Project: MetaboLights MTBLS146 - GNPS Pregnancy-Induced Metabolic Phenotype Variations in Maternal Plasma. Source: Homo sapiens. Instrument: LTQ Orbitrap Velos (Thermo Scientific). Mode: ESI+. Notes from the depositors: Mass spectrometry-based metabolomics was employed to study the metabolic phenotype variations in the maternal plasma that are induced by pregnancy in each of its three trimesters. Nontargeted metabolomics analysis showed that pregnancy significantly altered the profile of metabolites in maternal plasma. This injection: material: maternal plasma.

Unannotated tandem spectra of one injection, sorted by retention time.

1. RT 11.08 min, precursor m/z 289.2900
{"peak_list": [[88.138,20],[102.151,10],[106.147,52],[107.133,4],[244.365,7],[270.393,100],[271.359,21]]}

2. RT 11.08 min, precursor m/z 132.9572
{"peak_list": [[87.071,7],[88.120,5],[88.996,66],[89.982,3],[101.044,47],[105.091,100],[106.110,3]]}

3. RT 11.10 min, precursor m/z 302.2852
{"peak_list": [[90.098,3],[115.121,3],[131.165,12],[132.141,58],[141.128,4],[150.120,4],[155.180,5],[158.189,6],[159.161,3],[173.179,12],[176.186,5],[183.180,22],[201.186,100],[202.185,40],[207.245,3],[219.192,3],[220.251,4],[228.280,10],[240.298,3],[246.311,17],[258.226,3],[285.312,37]]}

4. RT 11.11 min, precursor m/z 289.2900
{"peak_list": [[88.095,39],[106.130,100],[107.134,19],[245.299,6]]}

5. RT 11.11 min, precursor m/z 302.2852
{"peak_list": [[90.110,4],[103.124,10],[104.094,23],[115.132,3],[127.160,3],[131.172,18],[132.116,76],[141.128,3],[157.187,3],[158.159,10],[159.167,3],[173.174,14],[176.178,8],[183.160,22],[201.198,100],[202.179,43],[219.249,4],[220.215,4],[228.247,7],[246.309,16],[258.199,3],[285.285,27]]}

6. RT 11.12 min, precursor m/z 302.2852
{"peak_list": [[99.138,3],[103.120,12],[104.093,31],[115.060,4],[131.096,19],[132.134,84],[150.104,7],[155.129,4],[158.122,13],[159.126,3],[173.123,12],[176.153,10],[183.139,21],[201.127,100],[202.139,43],[219.118,4],[220.269,5],[228.228,9],[246.256,17],[258.159,3],[284.168,6],[285.221,25]]}

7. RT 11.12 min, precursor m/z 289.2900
{"peak_list": [[107.145,100],[118.086,3],[188.234,2],[189.148,7],[201.223,3],[257.069,4],[267.084,3]]}

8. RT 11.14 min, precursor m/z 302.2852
{"peak_list": [[90.092,4],[103.092,11],[104.082,28],[115.148,3],[129.091,4],[131.148,20],[132.101,83],[150.111,8],[155.128,5],[158.126,12],[159.198,4],[173.122,14],[176.114,8],[183.141,24],[201.128,100],[202.118,41],[219.133,4],[220.161,4],[228.258,10],[246.283,19],[284.288,7],[285.219,22]]}

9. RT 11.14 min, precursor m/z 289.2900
{"peak_list": [[88.122,100],[107.144,23]]}

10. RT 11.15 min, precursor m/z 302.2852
{"peak_list": [[90.091,3],[103.096,10],[104.114,29],[115.145,3],[131.127,20],[132.092,80],[141.173,4],[150.131,6],[158.153,12],[159.124,3],[173.145,13],[176.117,9],[183.170,22],[201.174,100],[202.164,41],[219.157,4],[220.196,4],[228.255,8],[246.262,16],[258.283,3],[284.291,7],[285.232,22]]}

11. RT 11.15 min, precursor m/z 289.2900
{"peak_list": [[102.141,20],[106.147,100],[107.136,9],[245.276,2]]}

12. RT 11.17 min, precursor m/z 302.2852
{"peak_list": [[90.050,4],[103.098,10],[104.091,29],[131.108,21],[132.102,81],[141.178,4],[150.114,6],[155.125,6],[158.136,13],[159.178,3],[170.208,3],[173.148,12],[176.146,8],[183.154,22],[201.162,100],[202.151,42],[219.174,4],[220.273,4],[228.254,9],[246.262,17],[258.237,3],[285.247,18]]}
